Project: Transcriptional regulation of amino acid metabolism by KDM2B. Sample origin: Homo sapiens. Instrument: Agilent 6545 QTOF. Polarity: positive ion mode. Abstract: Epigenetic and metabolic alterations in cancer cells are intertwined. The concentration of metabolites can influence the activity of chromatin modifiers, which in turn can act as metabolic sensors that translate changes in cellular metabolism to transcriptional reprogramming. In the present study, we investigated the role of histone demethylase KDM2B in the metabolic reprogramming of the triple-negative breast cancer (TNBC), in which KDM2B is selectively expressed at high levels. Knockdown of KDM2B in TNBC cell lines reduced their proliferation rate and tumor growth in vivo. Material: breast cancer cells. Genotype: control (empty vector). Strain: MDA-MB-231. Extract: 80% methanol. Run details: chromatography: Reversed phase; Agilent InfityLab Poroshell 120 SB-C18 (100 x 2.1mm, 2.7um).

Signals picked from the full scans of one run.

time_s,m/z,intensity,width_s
158,247.1281,6.0e5,4
158,177.9555,5.2e5,109
158,156.0649,2.4e5,7
158,149.0118,2.1e5,8
159,233.1492,1.1e6,4
160,508.1705,4.7e5,5
160,291.1177,3.6e5,6
160,435.2085,3.5e5,4
160,314.0907,2.5e5,7
160,177.1593,2.0e5,8
160,341.1379,1.9e5,5
161,362.1124,3.7e5,6
161,333.1646,3.6e5,5
161,113.0345,2.1e5,6
162,285.1774,4.3e5,5
162,232.0257,4.1e5,8
162,277.0234,3.4e5,8
162,578.2953,2.3e5,4
162,347.1480,2.2e5,5
162,216.0536,2.1e5,8
162,234.0264,1.9e5,7
162,363.1200,1.9e5,5
162,448.2087,1.6e5,3
162,210.1959,1.6e5,10
162,294.0997,2.9e5,4
162,364.1162,2.6e5,7
162,447.2011,2.6e5,4
162,432.2377,2.2e5,3
162,639.0967,1.9e5,7
162,162.1119,1.5e5,6
163,267.1001,1.5e5,6
164,173.0283,4.1e5,12
164,564.1167,1.8e5,3
166,254.1012,1.2e6,6
166,759.2158,5.9e5,4
166,292.1021,3.9e5,6
166,106.0499,1.8e5,114
166,319.1123,6.5e5,5
166,433.0230,1.6e5,5
169,343.0926,4.4e5,6
169,295.0947,7.1e5,4
169,223.9790,7.0e5,6
169,481.1044,3.6e5,5
169,203.1018,1.5e5,4
170,107.0523,6.0e5,6
170,248.1595,1.7e5,4
170,237.9947,1.7e5,6
171,288.0637,4.1e5,5
171,204.1227,6.2e5,6
171,136.9890,3.1e5,11
174,362.0849,5.5e5,4
174,119.0854,4.3e5,541
174,84.9601,2.8e5,752
174,146.0807,1.5e6,6
174,261.1437,8.1e5,4
174,191.1384,4.4e5,4
174,186.0757,3.9e5,6
174,158.0960,2.1e5,13
175,150.9684,9.9e5,128
175,114.0661,3.1e5,8
175,306.0803,1.6e5,5
176,152.0563,1.3e6,4
176,340.1414,1.7e5,7
176,159.1125,1.5e6,225
176,508.1705,4.1e5,5
176,552.1784,3.9e5,4
176,307.0428,1.9e5,6
176,313.0943,1.9e5,6
176,330.1398,1.6e5,4
176,237.0862,1.6e5,5
177,160.0752,8.5e5,5
177,333.5685,8.1e5,6
177,559.1507,5.0e5,4
177,177.1018,5.0e5,5
177,445.1822,3.6e5,4
177,235.6336,3.3e5,7
177,400.0303,2.8e5,4
177,235.1686,1.7e5,98
177,369.0118,1.7e5,5
179,131.0702,1.8e5,5
179,86.0968,7.0e5,18
179,203.1383,5.2e5,5
180,221.0916,6.4e5,4
181,276.1435,6.4e5,17
181,194.1171,4.6e5,17
182,251.0692,7.8e5,5
182,114.0662,2.8e5,4
182,509.1548,2.8e5,6
182,209.1259,2.7e5,4
182,296.1261,2.5e5,4
182,669.1852,1.8e5,7
183,335.0957,5.5e5,7
183,337.0801,5.1e5,5
183,193.9867,2.8e5,43
183,307.0821,2.7e5,4
183,316.1497,2.4e5,9
184,176.0912,3.2e5,5
184,330.0586,4.3e5,4
184,191.9713,3.3e5,151
185,221.1492,8.1e5,5
186,144.0652,6.4e5,6
186,126.0547,2.6e5,35
187,162.0579,4.7e5,7
187,375.1138,3.9e5,4
187,239.1055,5.6e5,5
187,542.1636,4.3e5,4
187,384.0829,3.3e5,4
187,114.0914,2.8e5,15
187,191.1459,2.0e5,58
187,407.1586,1.9e5,4
187,334.1063,1.5e5,4
188,216.0294,5.0e5,6
188,148.0422,2.0e5,4
189,189.1229,3.5e5,5
189,247.1281,2.7e5,5
189,297.1111,1.8e5,5
190,224.0583,1.6e5,3
190,124.0392,1.5e5,221
190,158.0961,1.5e5,22
192,204.1227,4.8e5,4
192,152.0704,2.9e5,10
192,269.1125,1.5e5,3
192,188.1278,5.6e5,5
193,101.0599,3.3e5,189
193,430.2286,1.9e5,4
193,164.0913,1.6e5,7
194,666.1297,2.6e5,6
194,333.5684,1.5e5,6
195,203.1389,1.2e6,4
195,270.1444,2.1e5,20
196,204.0861,1.1e6,4
196,104.9635,6.7e5,191
196,249.1438,2.6e5,5
196,373.2072,2.3e5,5
196,210.1328,1.7e5,4
196,148.0602,1.5e5,9
197,144.0654,6.8e5,6
197,193.9870,2.5e5,28
197,328.1491,1.6e5,22
198,479.1811,9.0e5,4
198,115.0391,3.8e5,4
198,311.1267,3.7e5,5
198,253.1174,1.6e5,4
199,240.0933,1.2e6,4
199,200.0910,4.9e5,4
200,204.1228,7.7e5,4
200,499.1150,5.6e5,4
200,263.1596,3.9e5,4
200,218.1018,3.4e5,4
200,278.6126,2.6e5,4
202,189.1231,6.8e5,5
204,151.0962,1.2e6,4
204,168.1227,7.2e5,4
204,196.1537,5.5e5,4
204,85.0653,2.3e5,3
204,209.9815,2.3e5,134
205,310.1388,8.5e5,4
205,194.1171,5.7e5,29
205,202.0707,7.3e5,5
205,215.0478,5.1e5,4
205,247.1280,3.5e5,5
205,156.0653,3.3e5,5
206,187.0076,3.3e5,212
206,161.9811,3.1e5,20
207,240.0931,8.7e5,4
207,479.1810,6.5e5,4
207,188.1279,5.2e5,5
208,308.0731,2.3e5,4
208,253.1173,2.9e5,4
208,222.0425,1.8e5,5
209,297.1074,5.3e5,4
210,464.0800,6.0e5,4
210,104.1072,4.9e5,69
211,481.1045,2.7e5,5
212,180.0683,1.5e6,4
212,314.0899,2.1e5,5
212,251.0693,1.5e5,4
213,158.1172,1.9e5,4
213,217.1540,5.0e5,4
214,209.0916,1.5e6,4
214,311.1247,4.9e5,8
214,509.1551,4.7e5,4
214,310.1751,1.8e5,15
215,236.0338,3.4e5,4
215,205.0152,3.3e5,4
215,189.0430,2.1e5,4
215,192.1201,2.1e5,4
215,252.1605,1.7e5,5
215,394.1278,1.5e6,4
215,285.0824,1.5e5,4
218,114.0913,2.6e5,13
218,332.1802,2.0e5,9
218,318.1653,1.5e5,5
219,372.2109,6.0e5,4
219,294.1438,5.3e5,4
219,380.1107,5.1e5,4
220,160.0755,9.3e5,4
221,122.0964,1.1e6,64
221,215.0479,7.9e5,4
221,278.1159,4.5e5,4
